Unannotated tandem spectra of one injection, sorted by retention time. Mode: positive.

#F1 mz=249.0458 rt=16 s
m/z;Intensität
147.0139;1.000
249.0456;0.570
129.0032;0.561
189.0244;0.557
143.0190;0.453
173.0296;0.386
155.0189;0.368
161.0296;0.312
159.0139;0.255
177.0244;0.190

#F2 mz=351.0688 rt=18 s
m/z;Intensität
351.0661;1.000
231.0362;0.201
213.0071;0.140
180.8942;0.097
196.8685;0.091
173.0294;0.087
203.0399;0.081
189.0060;0.079
189.0213;0.074
143.0195;0.068

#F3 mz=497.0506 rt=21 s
m/z;Intensität
316.9868;1.000
334.9959;0.850
214.9636;0.287
196.9524;0.108
244.9657;0.104
274.9760;0.093
170.9963;0.071
226.9613;0.069
256.9691;0.068
237.0290;0.056

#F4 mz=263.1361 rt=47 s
m/z;Intensität
263.1362;1.000
164.9205;0.248
217.0756;0.192
142.9385;0.182
245.0686;0.155
199.0636;0.103
87.0439;0.074
124.9820;0.053
133.8560;0.051

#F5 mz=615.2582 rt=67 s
m/z;Intensität
319.1248;1.000
191.0406;0.224
615.2596;0.103
233.0505;0.092
466.1736;0.053
78.9044;0.046

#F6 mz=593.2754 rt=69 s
m/z;Intensität
319.1238;1.000
191.0403;0.302
233.0498;0.101
215.0403;0.071
197.0226;0.050
406.3345;0.049
370.1009;0.049
59.9264;0.039

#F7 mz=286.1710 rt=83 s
m/z;Intensität
286.1707;1.000
244.9740;0.105
226.9642;0.063
93.0701;0.053
77.9210;0.049

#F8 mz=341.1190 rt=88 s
m/z;Intensität
341.1185;1.000
135.8203;0.063
162.8545;0.060
58.9722;0.052
54.0549;0.050

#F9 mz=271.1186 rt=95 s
m/z;Intensität
271.1194;1.000
84.9598;0.210
228.1144;0.087
102.9703;0.036
226.0976;0.029
151.0394;0.026
156.0113;0.022
121.0434;0.022
120.9812;0.020
50.9749;0.018

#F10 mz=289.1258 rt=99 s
m/z;Intensität
289.1259;1.000
90.9767;0.210
243.0175;0.133
123.0441;0.098
261.0285;0.072
97.1294;0.052
61.0720;0.044

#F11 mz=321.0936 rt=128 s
m/z;Intensität
175.0246;1.000
99.0263;0.356
133.0140;0.169
85.0107;0.138
147.0298;0.115
145.0316;0.089
147.0768;0.042
321.0944;0.035
130.0497;0.021
129.0663;0.021

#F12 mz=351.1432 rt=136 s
m/z;Intensität
283.0965;1.000
315.1232;0.754
239.1063;0.735
351.1411;0.636
255.1025;0.351
333.1346;0.297
87.0441;0.265
209.0963;0.209
211.1119;0.187
303.1229;0.186

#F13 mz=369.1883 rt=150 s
m/z;Intensität
369.1885;1.000
351.1745;0.102
351.2214;0.097
123.0554;0.029
167.0689;0.022
235.0955;0.020
204.0243;0.019
256.1911;0.018
300.7698;0.017
54.9241;0.016

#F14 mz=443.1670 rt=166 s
m/z;Intensität
443.1685;1.000
181.0495;0.141
237.8211;0.039
245.2125;0.038
70.0655;0.032
91.0263;0.031

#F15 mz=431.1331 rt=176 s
m/z;Intensität
261.0422;1.000
431.1332;0.243
413.1248;0.145
279.0529;0.064
243.0314;0.058
269.1358;0.043
284.0572;0.043
225.0208;0.035
187.0053;0.030
245.0694;0.023

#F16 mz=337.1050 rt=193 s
m/z;Intensität
337.1049;1.000
109.0651;0.048
95.0491;0.040
167.1076;0.039
237.1098;0.035
185.1317;0.032
319.1543;0.032
135.0808;0.032
137.0959;0.031
137.0595;0.030

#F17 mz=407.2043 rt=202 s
m/z;Intensität
407.2009;1.000
251.1255;0.721
389.1934;0.105
293.1365;0.093
233.1139;0.071
107.0487;0.064
265.1402;0.044
207.0989;0.035
167.0673;0.034
309.1637;0.029

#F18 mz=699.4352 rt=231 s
m/z;Intensität
369.1949;1.000
387.2056;0.248
229.0753;0.120
351.1856;0.097
269.1063;0.080
247.0859;0.066
333.1730;0.062
287.1182;0.035
370.1990;0.034
410.2212;0.026

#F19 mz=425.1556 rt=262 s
m/z;Intensität
425.1600;1.000
125.0960;0.165
97.1010;0.151
71.0495;0.146
81.0701;0.130
107.0857;0.114
121.1011;0.105
227.1282;0.102
95.0857;0.094
79.0547;0.083

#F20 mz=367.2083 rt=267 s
m/z;Intensität
135.0205;1.000
191.0832;0.215
153.0312;0.177
180.9895;0.120
247.1459;0.106
367.2118;0.091
281.1360;0.083
251.1040;0.059
195.0421;0.055
71.0495;0.047

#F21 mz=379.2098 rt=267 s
m/z;Intensität
379.2078;1.000
209.1178;0.175
183.1375;0.103
81.0703;0.092
107.0858;0.091
347.1028;0.081
99.0801;0.079
225.1113;0.076
97.0645;0.074
333.2033;0.074

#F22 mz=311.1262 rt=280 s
m/z;Intensität
142.9386;1.000
311.1264;0.906
180.9896;0.343
152.9947;0.127
293.2109;0.100
162.9792;0.088
57.0704;0.053
275.2011;0.042
156.0769;0.041
81.0702;0.038

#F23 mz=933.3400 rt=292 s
m/z;Intensität
619.2261;1.000
149.0600;0.763
451.0373;0.596
197.0123;0.569
267.0542;0.520
371.0804;0.517
469.0472;0.337
215.0231;0.323
327.0540;0.260
285.0650;0.181

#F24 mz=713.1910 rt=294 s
m/z;Intensität
399.0751;1.000
149.0600;0.283
197.0118;0.253
267.0544;0.163
371.0795;0.161
417.0853;0.105
215.0224;0.076
285.0644;0.064
399.1279;0.048
179.0009;0.039

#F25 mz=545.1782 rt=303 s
m/z;Intensität
545.1796;1.000
149.0600;0.550
105.0337;0.428
147.0441;0.286
423.1422;0.159
119.0489;0.144
315.0969;0.095
191.0704;0.063
179.0679;0.044
259.0357;0.033

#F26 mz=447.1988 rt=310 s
m/z;Intensität
419.1780;1.000
401.1674;0.448
437.1885;0.178
442.1925;0.058
365.1457;0.049
383.1567;0.043
109.0649;0.029
95.0853;0.028
81.0703;0.027
424.1822;0.027

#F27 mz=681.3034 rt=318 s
m/z;Intensität
365.1361;1.000
339.1575;0.462
142.9387;0.167
371.1635;0.099
89.0598;0.087
365.1788;0.078
635.5832;0.051
559.2526;0.048
316.6868;0.044
55.0547;0.042

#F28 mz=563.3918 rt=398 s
m/z;Intensität
207.1355;1.000
221.1149;0.645
165.0886;0.435
207.0996;0.370
251.1255;0.350
124.0494;0.350
267.1566;0.296
249.1463;0.191
208.1070;0.166
337.2349;0.142

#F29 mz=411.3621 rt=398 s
m/z;Intensität
411.3665;1.000
95.0856;0.551
393.3519;0.402
81.0701;0.337
109.1012;0.321
147.1168;0.314
159.1168;0.312
121.1011;0.309
157.1013;0.274
69.0702;0.254

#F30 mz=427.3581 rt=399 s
m/z;Intensität
95.0856;1.000
409.3470;0.811
191.1061;0.716
109.1013;0.696
81.0701;0.644
121.1010;0.593
69.0701;0.512
83.0858;0.474
57.0704;0.445
107.0854;0.441

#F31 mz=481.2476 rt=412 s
m/z;Intensität
481.2481;1.000
301.8647;0.394
85.1013;0.362
83.0857;0.335
71.0857;0.329
57.0704;0.292
106.0280;0.272
212.2392;0.270
57.0525;0.200

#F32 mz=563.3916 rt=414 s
m/z;Intensität
207.1357;1.000
251.1253;0.251
207.1010;0.221
267.1567;0.124
335.2190;0.111
249.1464;0.080
165.0884;0.072
266.1512;0.052
253.9949;0.044
124.0495;0.042

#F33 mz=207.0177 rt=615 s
m/z;Intensität
115.9641;1.000
133.9746;0.405
184.0016;0.147
165.9910;0.074
156.9907;0.066
116.9719;0.058
138.9801;0.018
142.9750;0.015
207.0178;0.013
84.9458;0.011

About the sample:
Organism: Homo sapiens
Mass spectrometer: Q Exactive
Preparation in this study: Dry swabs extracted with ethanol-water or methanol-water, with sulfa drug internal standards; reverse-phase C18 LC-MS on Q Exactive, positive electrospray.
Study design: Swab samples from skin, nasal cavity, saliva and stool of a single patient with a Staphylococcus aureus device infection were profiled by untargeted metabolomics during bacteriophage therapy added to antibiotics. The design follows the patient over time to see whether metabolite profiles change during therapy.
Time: day 2
Clinical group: Staphylococcus aureus device infection
Extract: ethanol-water (1:1)
Method: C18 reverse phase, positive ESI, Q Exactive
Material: skin swab
Treatment: bacteriophage therapy with antibiotics
Data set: Bacteriophage
Keywords: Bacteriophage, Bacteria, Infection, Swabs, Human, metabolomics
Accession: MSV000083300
